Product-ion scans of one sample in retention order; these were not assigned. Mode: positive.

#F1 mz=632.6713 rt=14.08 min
614.3487 <8>
598.3448 <15>
597.3413 <25>
596.3390 <73>
579.3296 <17>
578.3289 <36>
560.3180 <15>
542.3088 <9>
460.2128 <11>
442.2017 <10>
430.2041 <15>
400.1942 <13>
372.1973 <17>
370.1794 <8>
355.1900 <11>
354.1890 <18>
278.1201 <26>
268.1364 <12>
267.1279 <10>
266.1202 <19>
251.1286 <14>
250.1261 <100>

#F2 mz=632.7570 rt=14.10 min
614.3497 <8>
598.3438 <10>
597.3426 <27>
596.3393 <68>
579.3309 <19>
578.3285 <47>
560.3179 <15>
460.2135 <18>
442.2034 <14>
430.2031 <12>
400.1928 <8>
384.1974 <9>
372.1986 <19>
354.1881 <15>
296.1308 <8>
278.1208 <32>
268.1359 <14>
267.1281 <8>
266.1209 <16>
251.1294 <16>
250.1265 <100>
189.1278 <9>

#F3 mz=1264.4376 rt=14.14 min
633.3623 <6>
632.3605 <13>
616.3531 <7>
615.3532 <27>
614.3502 <66>
598.3419 <10>
597.3420 <41>
596.3403 <100>
579.3328 <4>
578.3278 <11>
560.3165 <4>

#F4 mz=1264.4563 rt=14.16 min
633.3638 <11>
632.3597 <26>
616.3508 <13>
615.3522 <33>
614.3499 <69>
598.3416 <13>
597.3412 <42>
596.3387 <100>
579.3281 <5>
578.3273 <12>

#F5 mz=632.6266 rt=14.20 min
614.3479 <18>
597.3422 <29>
596.3389 <82>
579.3313 <12>
578.3286 <53>
561.3187 <12>
560.3177 <17>
460.2180 <12>
442.2047 <21>
402.2079 <14>
400.1938 <12>
388.1972 <11>
373.2005 <14>
372.1981 <33>
358.1820 <11>
354.1885 <23>
278.1208 <41>
268.1362 <14>
267.1291 <11>
266.1209 <23>
251.1286 <23>
250.1260 <100>

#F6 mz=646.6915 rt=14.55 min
611.3571 <32>
610.3551 <100>
594.3468 <11>
593.3469 <22>
592.3439 <51>
575.3315 <10>
574.3318 <15>
474.2297 <20>
456.2208 <10>
444.2193 <14>
432.2194 <12>
426.2095 <11>
416.2243 <15>
414.2088 <12>
398.2131 <13>
386.2135 <24>
368.2021 <21>
278.1209 <18>
268.1372 <18>
266.1203 <26>
251.1308 <12>
250.1263 <91>

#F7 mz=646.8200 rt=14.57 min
628.3654 <15>
612.3558 <13>
611.3570 <37>
610.3547 <100>
598.3548 <11>
594.3484 <11>
593.3472 <21>
592.3445 <60>
574.3337 <16>
556.3257 <11>
474.2296 <15>
456.2191 <12>
444.2196 <11>
416.2255 <11>
386.2146 <29>
384.1995 <16>
368.2035 <15>
278.1214 <15>
268.1364 <14>
266.1208 <24>
251.1297 <12>
250.1262 <96>

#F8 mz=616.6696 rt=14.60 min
600.3599 <9>
599.3582 <27>
598.3553 <66>
581.3466 <12>
580.3446 <20>
562.3329 <10>
446.2211 <6>
445.2229 <29>
444.2199 <100>
427.2119 <10>
426.2092 <41>
372.1984 <12>
358.1829 <6>
320.1314 <6>
296.1312 <9>
278.1207 <17>
269.1402 <6>
268.1364 <39>
267.1277 <7>
266.1207 <12>
251.1296 <19>
250.1266 <94>

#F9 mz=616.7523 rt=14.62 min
600.3586 <7>
599.3586 <27>
598.3552 <65>
581.3476 <10>
580.3446 <24>
562.3338 <10>
446.2201 <6>
445.2229 <27>
444.2198 <100>
427.2126 <9>
426.2096 <36>
408.1984 <5>
398.2143 <7>
372.1991 <7>
296.1311 <7>
292.1371 <5>
278.1210 <17>
268.1370 <28>
267.1276 <5>
266.1209 <12>
251.1288 <12>
250.1267 <87>

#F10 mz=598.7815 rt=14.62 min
581.3448 <10>
580.3445 <35>
563.3352 <9>
562.3333 <15>
544.3218 <7>
446.2258 <8>
445.2239 <30>
444.2200 <100>
427.2109 <11>
426.2090 <34>
398.2125 <8>
373.2000 <6>
372.2010 <9>
358.1823 <6>
322.1487 <6>
296.1316 <15>
278.1203 <28>
268.1361 <23>
267.1298 <8>
266.1204 <13>
251.1288 <8>
250.1263 <83>

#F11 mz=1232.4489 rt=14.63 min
600.3577 <15>
599.3577 <47>
598.3551 <100>
581.3461 <6>
580.3427 <19>
562.3319 <6>
445.2219 <7>
444.2206 <26>

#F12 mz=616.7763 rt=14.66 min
600.3581 <16>
599.3579 <20>
598.3544 <82>
581.3472 <15>
580.3436 <30>
562.3341 <13>
544.3248 <11>
446.2231 <9>
445.2237 <31>
444.2197 <100>
427.2092 <13>
426.2090 <36>
372.1981 <12>
320.1317 <8>
296.1305 <12>
278.1206 <20>
277.1966 <9>
268.1368 <28>
266.1210 <15>
252.1212 <9>
251.1292 <16>
250.1267 <97>

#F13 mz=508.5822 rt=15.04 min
377.2689 <6>
368.3241 <28>
367.3204 <100>
337.3291 <6>
336.3261 <17>
216.0612 <5>
198.0526 <5>

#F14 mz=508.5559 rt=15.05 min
369.3235 <5>
368.3243 <31>
367.3197 <100>
336.3267 <10>
216.0629 <6>

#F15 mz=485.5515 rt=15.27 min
467.3075 <22>
464.3459 <41>
463.3421 <100>
445.3286 <26>
423.3228 <51>

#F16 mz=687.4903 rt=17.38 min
685.4647 <6>
660.5300 <9>
651.5187 <7>
650.5078 <18>
644.5043 <8>
643.5011 <10>
636.5311 <6>
566.4289 <6>
549.5145 <15>
548.5109 <49>
547.5063 <100>
395.2545 <12>
387.7772 <5>
387.2756 <6>
359.3156 <7>
307.2813 <8>
306.2825 <7>
305.2834 <9>
279.2672 <7>
267.2701 <7>
265.2545 <7>
261.2542 <9>

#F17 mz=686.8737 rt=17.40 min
644.5079 <4>
643.5026 <10>
549.5118 <8>
548.5101 <32>
547.5068 <100>
485.2456 <5>
396.2571 <4>
395.2549 <19>
306.2789 <13>
305.2850 <12>
279.2688 <10>
249.2575 <5>
237.2185 <9>
221.2258 <4>
173.0215 <7>

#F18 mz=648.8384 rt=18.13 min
623.5203 <8>
622.5137 <13>
607.4904 <5>
606.4893 <7>
605.4893 <17>
511.4979 <4>
510.4953 <41>
509.4917 <100>
395.2580 <4>
383.2548 <5>
285.2791 <5>
279.2694 <4>
269.2829 <14>
268.2625 <6>
267.2662 <5>
225.2230 <4>

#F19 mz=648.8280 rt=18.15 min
623.5186 <7>
622.5145 <19>
606.4914 <9>
605.4874 <17>
511.4991 <5>
510.4936 <40>
509.4921 <100>
395.2570 <5>
383.2556 <7>
369.2639 <5>
339.2885 <5>
285.2766 <8>
279.2675 <9>
269.2839 <16>
268.2643 <9>
267.2686 <5>
261.2546 <4>
225.2221 <6>

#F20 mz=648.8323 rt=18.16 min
623.5184 <15>
622.5150 <23>
618.7528 <6>
607.4990 <6>
606.4952 <10>
605.4901 <24>
602.4524 <5>
511.4962 <10>
510.4949 <43>
509.4913 <100>
391.2842 <6>
384.2531 <5>
383.2537 <9>
365.2451 <9>
283.2626 <6>
279.2686 <16>
270.2855 <5>
269.2841 <19>
268.2638 <16>
267.2679 <7>

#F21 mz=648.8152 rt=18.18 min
636.5291 <6>
622.5154 <13>
606.4902 <11>
605.4871 <20>
511.4951 <5>
510.4940 <33>
509.4908 <100>
436.3394 <5>
395.2536 <6>
391.2867 <7>
365.2424 <5>
285.2794 <4>
279.2677 <13>
269.2835 <23>
211.2414 <5>

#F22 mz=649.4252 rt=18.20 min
622.5173 <8>
606.4897 <12>
605.4869 <26>
585.3967 <5>
511.4951 <7>
510.4948 <33>
509.4911 <100>
384.2618 <5>
383.2577 <9>
285.2777 <7>
279.2669 <6>
270.2878 <4>
269.2833 <19>
268.2636 <14>

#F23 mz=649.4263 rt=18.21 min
624.5244 <4>
623.5179 <8>
622.5160 <26>
606.4933 <7>
605.4886 <26>
511.4984 <9>
510.4932 <30>
509.4907 <100>
436.3390 <6>
391.2822 <5>
383.2516 <10>
285.2792 <6>
279.2649 <10>
270.2896 <5>
269.2831 <17>
268.2643 <5>
225.2217 <6>
212.2466 <4>
211.2441 <7>

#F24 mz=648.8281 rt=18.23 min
624.5185 <4>
623.5195 <10>
622.5140 <20>
615.4190 <5>
607.4896 <5>
606.4925 <15>
605.4893 <20>
510.4952 <28>
509.4916 <100>
395.2535 <4>
383.2547 <9>
285.2779 <7>
279.2684 <12>
270.2882 <7>
269.2840 <22>
268.2623 <10>
211.2424 <4>
207.2116 <5>
169.1950 <4>

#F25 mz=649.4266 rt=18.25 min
623.5169 <11>
622.5143 <26>
606.4913 <11>
605.4877 <26>
511.4991 <6>
510.4942 <35>
509.4897 <100>
383.2524 <8>
285.2784 <7>
283.2644 <4>
279.2690 <6>
270.2884 <5>
269.2830 <18>
268.2625 <7>

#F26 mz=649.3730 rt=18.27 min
647.4599 <6>
636.5305 <6>
623.5195 <16>
622.5146 <30>
606.4913 <10>
605.4868 <26>
511.4940 <7>
510.4948 <35>
509.4924 <100>
395.2560 <5>
383.2537 <16>
297.2768 <5>
285.2787 <5>
281.2813 <5>
279.2689 <16>
270.2895 <6>
269.2818 <18>
268.2614 <10>

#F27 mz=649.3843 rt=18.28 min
647.4713 <5>
624.5192 <6>
623.5186 <8>
622.5120 <26>
606.4886 <11>
605.4886 <33>
510.4943 <41>
509.4908 <100>
395.2573 <6>
391.2860 <5>
383.2545 <6>
377.2416 <4>
279.2676 <13>
270.2842 <5>
269.2832 <24>
268.2627 <11>
261.2587 <6>
177.1631 <4>
165.1665 <5>

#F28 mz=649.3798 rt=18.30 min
636.5319 <5>
624.5221 <5>
623.5184 <12>
622.5143 <29>
607.4879 <6>
606.4907 <15>
605.4877 <40>
511.4960 <9>
510.4952 <40>
509.4915 <100>
395.2569 <7>
383.2558 <14>
352.2526 <5>
279.2675 <11>
269.2841 <21>
268.2639 <7>
267.2654 <5>
225.2223 <7>
211.2388 <6>

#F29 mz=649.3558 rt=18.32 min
636.5336 <8>
622.5139 <29>
607.4892 <6>
606.4894 <12>
605.4902 <26>
511.4991 <5>
510.4948 <34>
509.4928 <100>
507.4798 <5>
395.2545 <5>
384.2609 <5>
383.2541 <8>
365.2421 <5>
297.2758 <6>
285.2805 <5>
281.2764 <6>
279.2691 <11>
275.1984 <5>
269.2836 <21>
268.2628 <10>
263.2723 <6>
211.2423 <10>

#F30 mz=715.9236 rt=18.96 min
623.5206 <10>
622.5162 <18>
577.5533 <7>
577.5226 <6>
576.5092 <12>
575.5574 <34>
575.5038 <25>
574.5537 <100>
573.5381 <13>
572.5380 <21>
571.4899 <7>
557.5469 <22>
556.5425 <44>
555.5308 <6>
554.5290 <15>
349.3286 <9>
348.3260 <19>
337.2732 <9>
305.3032 <7>
304.2984 <41>
287.2718 <8>
263.2339 <8>

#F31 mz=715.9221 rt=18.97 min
697.5604 <14>
623.5176 <11>
622.5158 <19>
577.5441 <9>
576.5595 <22>
576.5232 <14>
575.5568 <37>
575.5009 <28>
574.5538 <100>
573.5435 <17>
572.5362 <27>
572.4998 <12>
571.4917 <9>
558.5485 <10>
557.5455 <31>
556.5426 <55>
555.5331 <10>
554.5311 <10>
348.3249 <40>
305.3029 <16>
304.2995 <40>
287.2719 <11>

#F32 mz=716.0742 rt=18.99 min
697.5610 <15>
671.4856 <7>
654.5232 <10>
622.5134 <9>
577.5530 <10>
576.5573 <10>
576.5256 <16>
575.5579 <42>
575.5026 <19>
574.5544 <100>
573.5371 <12>
572.5372 <18>
558.5484 <10>
557.5462 <29>
557.4839 <7>
556.5422 <68>
554.5328 <8>
349.3315 <7>
348.3253 <32>
305.3044 <15>
304.3004 <44>
263.2367 <9>

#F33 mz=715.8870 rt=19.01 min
697.5623 <5>
648.5276 <7>
636.5305 <7>
622.5136 <10>
577.5463 <8>
576.5558 <11>
575.5563 <42>
575.4996 <12>
574.5532 <100>
573.5377 <11>
572.5392 <16>
571.4902 <7>
558.5482 <6>
558.5236 <6>
557.5456 <21>
556.5434 <64>
555.5315 <7>
554.5276 <6>
348.3268 <25>
305.3030 <14>
304.2995 <37>
302.2847 <8>

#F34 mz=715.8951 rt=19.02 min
697.5583 <9>
654.5217 <5>
623.5195 <5>
622.5151 <5>
576.5624 <15>
575.5571 <47>
575.5030 <10>
574.5542 <100>
573.5417 <6>
572.5373 <11>
571.4935 <6>
557.5467 <25>
556.5431 <49>
554.5283 <8>
349.3296 <9>
348.3260 <25>
305.3036 <7>
304.2994 <41>
302.2805 <5>
294.2767 <5>
287.2742 <6>
270.2746 <5>

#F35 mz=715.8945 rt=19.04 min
698.5688 <4>
697.5607 <4>
654.5172 <4>
622.5127 <9>
577.5526 <5>
576.5578 <11>
576.5303 <4>
576.5038 <5>
575.5574 <47>
574.5549 <100>
573.5410 <6>
572.5349 <8>
558.5475 <7>
557.5463 <27>
556.5432 <58>
349.3283 <8>
348.3252 <24>
305.3015 <9>
304.2993 <36>
287.2716 <7>

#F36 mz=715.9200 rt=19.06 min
654.5230 <4>
622.5159 <9>
576.5587 <6>
575.5569 <42>
575.5028 <4>
574.5543 <100>
573.5421 <5>
572.5374 <6>
558.5480 <6>
557.5477 <24>
556.5439 <55>
554.5259 <6>
349.3296 <6>
348.3251 <30>
305.3036 <15>
304.2996 <47>
294.2784 <7>
287.2726 <5>
270.2771 <4>

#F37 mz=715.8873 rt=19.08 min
697.5650 <6>
654.5201 <6>
622.5131 <4>
576.5593 <9>
575.5572 <40>
574.5540 <100>
572.5361 <7>
558.5512 <5>
557.5468 <26>
556.5428 <51>
349.3285 <5>
348.3255 <23>
305.3018 <10>
304.2995 <33>
287.2721 <5>

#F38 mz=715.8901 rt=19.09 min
698.5646 <5>
697.5610 <11>
654.5201 <5>
576.5583 <9>
575.5583 <42>
574.5543 <100>
572.5382 <4>
558.5468 <7>
557.5474 <25>
556.5436 <59>
349.3279 <8>
348.3257 <27>
305.3023 <11>
304.2994 <42>

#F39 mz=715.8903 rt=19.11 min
697.5599 <8>
654.5197 <7>
576.5599 <8>
575.5566 <40>
574.5548 <100>
572.5345 <5>
558.5493 <5>
557.5463 <22>
556.5438 <52>
349.3302 <7>
348.3247 <27>
305.3027 <10>
304.2991 <37>
287.2722 <4>
270.2790 <5>

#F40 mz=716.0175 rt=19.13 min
697.5599 <8>
654.5200 <6>
576.5611 <10>
575.5569 <40>
574.5541 <100>
558.5499 <4>
557.5454 <21>
556.5434 <56>
349.3271 <7>
348.3257 <25>
305.3020 <13>
304.2995 <45>
287.2724 <6>

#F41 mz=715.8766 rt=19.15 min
698.5658 <5>
697.5635 <7>
654.5163 <5>
576.5612 <10>
575.5576 <45>
574.5547 <100>
572.5374 <4>
558.5508 <5>
557.5469 <22>
556.5442 <50>
349.3283 <5>
348.3260 <22>
305.3036 <10>
304.2997 <38>
287.2725 <6>

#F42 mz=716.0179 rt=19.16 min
697.5634 <8>
654.5195 <8>
576.5610 <8>
575.5568 <42>
574.5543 <100>
557.5464 <24>
556.5442 <59>
349.3285 <7>
348.3251 <27>
305.3035 <11>
304.2997 <40>

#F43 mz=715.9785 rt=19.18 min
697.5607 <6>
654.5237 <7>
576.5610 <7>
575.5569 <41>
574.5547 <100>
558.5486 <5>
557.5462 <21>
556.5435 <49>
349.3293 <6>
348.3247 <24>
305.3031 <8>
304.2992 <32>

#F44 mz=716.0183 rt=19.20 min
697.5612 <8>
654.5214 <6>
576.5605 <7>
575.5577 <40>
574.5546 <100>
557.5471 <21>
556.5436 <60>
349.3284 <8>
348.3250 <21>
305.3027 <10>
304.2995 <34>

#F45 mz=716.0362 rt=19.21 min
697.5638 <8>
654.5203 <6>
576.5604 <11>
575.5574 <46>
574.5542 <100>
558.5510 <5>
557.5466 <23>
556.5435 <58>
349.3286 <7>
348.3252 <27>
305.3035 <8>
304.2993 <43>
287.2730 <5>

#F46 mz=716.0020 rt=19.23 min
697.5624 <7>
654.5220 <5>
576.5601 <8>
575.5568 <42>
574.5547 <100>
558.5486 <5>
557.5482 <21>
556.5439 <53>
349.3273 <7>
348.3253 <23>
305.3033 <10>
304.2994 <44>
287.2731 <5>

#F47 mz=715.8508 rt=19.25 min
697.5599 <6>
576.5595 <10>
575.5576 <35>
574.5546 <100>
558.5507 <5>
557.5467 <20>
556.5435 <50>
349.3285 <6>
348.3252 <22>
305.3021 <7>
304.2993 <42>
287.2737 <4>

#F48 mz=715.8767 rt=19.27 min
697.5627 <7>
654.5204 <5>
576.5576 <9>
575.5574 <38>
574.5546 <100>
572.5400 <4>
557.5471 <19>
556.5434 <54>
349.3292 <8>
348.3259 <26>
305.3028 <11>
304.3001 <35>
294.2783 <4>

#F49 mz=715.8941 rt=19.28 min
697.5627 <7>
654.5198 <6>
576.5591 <9>
575.5575 <40>
574.5535 <100>
558.5486 <6>
557.5472 <25>
556.5435 <52>
349.3290 <5>
348.3252 <29>
305.3039 <8>
304.2998 <34>

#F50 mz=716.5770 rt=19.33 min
697.5610 <7>
655.5240 <4>
654.5188 <5>
636.5338 <5>
576.5600 <14>
575.5569 <52>
574.5541 <100>
558.5498 <8>
557.5464 <35>
556.5438 <60>
349.3282 <10>
348.3254 <31>
305.3027 <8>
304.2992 <45>
294.2799 <6>
287.2722 <5>

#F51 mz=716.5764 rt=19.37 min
698.5665 <4>
697.5625 <6>
577.5578 <4>
576.5609 <12>
575.5574 <53>
574.5544 <100>
558.5504 <6>
557.5463 <31>
556.5440 <57>
349.3288 <6>
348.3256 <26>
305.3031 <10>
304.2997 <38>
294.2794 <4>
287.2738 <5>

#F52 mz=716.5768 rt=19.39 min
716.5786 <6>
698.5635 <4>
697.5625 <7>
655.5253 <5>
654.5170 <7>
636.5352 <6>
577.5524 <4>
576.5588 <11>
575.5579 <52>
575.5042 <4>
574.5553 <100>
558.5522 <7>
557.5469 <30>
556.5435 <50>
349.3286 <6>
348.3252 <27>
305.3017 <10>
304.2997 <45>
294.2784 <4>
287.2726 <5>

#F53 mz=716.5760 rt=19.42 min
697.5602 <7>
654.5191 <6>
636.5308 <11>
622.5125 <5>
576.5597 <9>
575.5565 <49>
575.4976 <6>
574.5538 <100>
557.5466 <27>
556.5428 <59>
534.4868 <5>
516.4771 <5>
397.2751 <5>
349.3289 <7>
348.3250 <33>
339.2891 <8>
305.3024 <9>
304.2994 <39>
294.2793 <6>
287.2734 <5>
263.2566 <5>
262.2528 <19>

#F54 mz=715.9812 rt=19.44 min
698.5621 <5>
697.5581 <6>
654.5220 <6>
636.5305 <7>
576.5563 <9>
575.5574 <38>
575.5020 <11>
574.5535 <100>
558.5541 <5>
557.5463 <21>
556.5435 <51>
535.4874 <5>
534.4876 <7>
516.4761 <11>
349.3305 <6>
348.3248 <23>
339.2896 <8>
305.3033 <9>
304.2993 <40>
280.2625 <5>
263.2563 <5>
262.2524 <30>

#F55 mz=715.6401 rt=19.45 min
697.5630 <6>
696.5391 <7>
637.5315 <5>
636.5312 <6>
576.5619 <8>
575.5565 <31>
575.5022 <9>
574.5538 <100>
558.5475 <9>
557.5466 <21>
556.5433 <60>
534.4875 <11>
517.4771 <7>
516.4782 <12>
348.3263 <30>
339.2884 <7>
305.3030 <7>
304.2992 <42>
280.2623 <6>
263.2564 <7>
262.2534 <38>
250.2531 <5>

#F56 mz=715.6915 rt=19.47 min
697.5617 <7>
637.5356 <7>
636.5314 <17>
576.5574 <13>
575.5557 <46>
575.5038 <7>
574.5534 <100>
558.5488 <7>
557.5475 <25>
556.5433 <65>
534.4868 <13>
517.4786 <8>
516.4759 <12>
504.4776 <7>
349.3292 <10>
348.3262 <32>
339.2885 <16>
305.3023 <12>
304.2986 <55>
287.2722 <8>
263.2572 <10>
262.2520 <40>

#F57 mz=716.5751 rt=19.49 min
697.5591 <9>
654.5217 <5>
637.5313 <6>
636.5312 <9>
576.5588 <10>
576.5045 <5>
575.5574 <44>
575.4999 <10>
574.5540 <100>
558.5523 <5>
557.5470 <24>
556.5432 <50>
534.4859 <5>
516.4764 <6>
349.3287 <8>
348.3249 <24>
339.2889 <10>
305.3032 <14>
304.2989 <38>
263.2563 <6>
262.2532 <14>

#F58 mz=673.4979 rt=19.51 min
673.4993 <100>
637.5334 <7>
636.5306 <21>
622.5134 <4>
535.5068 <5>
533.4946 <5>
335.2194 <6>
313.2734 <4>

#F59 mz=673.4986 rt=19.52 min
673.4993 <100>
663.4468 <6>
637.5346 <8>
636.5309 <15>
622.5112 <4>
615.5004 <5>
339.2898 <6>
335.2177 <8>
313.2726 <4>
261.2230 <5>
229.1443 <5>

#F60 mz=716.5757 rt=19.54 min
716.5815 <5>
698.5674 <5>
697.5623 <6>
654.5204 <5>
637.5339 <5>
636.5291 <17>
576.5607 <15>
575.5570 <39>
575.5016 <8>
574.5541 <100>
558.5471 <6>
557.5463 <24>
556.5430 <49>
516.4748 <5>
349.3298 <7>
348.3257 <25>
339.2899 <8>
305.3022 <6>
304.2987 <32>
262.2521 <16>

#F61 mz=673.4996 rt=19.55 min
673.4989 <100>
671.4803 <8>
574.5534 <10>
556.5426 <5>
535.5094 <3>
467.3745 <3>
391.2435 <5>
367.2877 <3>
339.2849 <3>
335.2198 <4>
313.2727 <3>
267.1600 <3>

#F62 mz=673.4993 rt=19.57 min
673.4996 <100>
671.4826 <13>
669.5447 <3>
668.5443 <3>
658.5122 <4>
654.4440 <4>
653.4374 <4>
638.5419 <3>
637.5262 <5>
636.5310 <13>
622.5137 <4>
533.5014 <3>
529.4621 <3>
391.2495 <3>
385.2958 <3>
367.2489 <4>
339.2904 <3>
335.2182 <6>
313.2750 <3>
229.1443 <3>

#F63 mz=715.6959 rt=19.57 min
696.5396 <9>
576.5612 <11>
575.5577 <42>
575.4998 <8>
574.5535 <100>
572.5353 <7>
557.5472 <24>
556.5433 <56>
535.4906 <11>
534.4848 <18>
518.4897 <10>
517.4786 <14>
516.4756 <27>
504.4746 <7>
348.3252 <30>
305.3021 <7>
304.2991 <35>
280.2633 <10>
272.2558 <8>
263.2565 <17>
262.2529 <80>
250.2517 <14>

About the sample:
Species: Sorangium cellulosum
Acquired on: maXis 4G
Sample: strain: So ceGT47; extract: culture extract; medium: A medium; method: SPL-MS2
Project: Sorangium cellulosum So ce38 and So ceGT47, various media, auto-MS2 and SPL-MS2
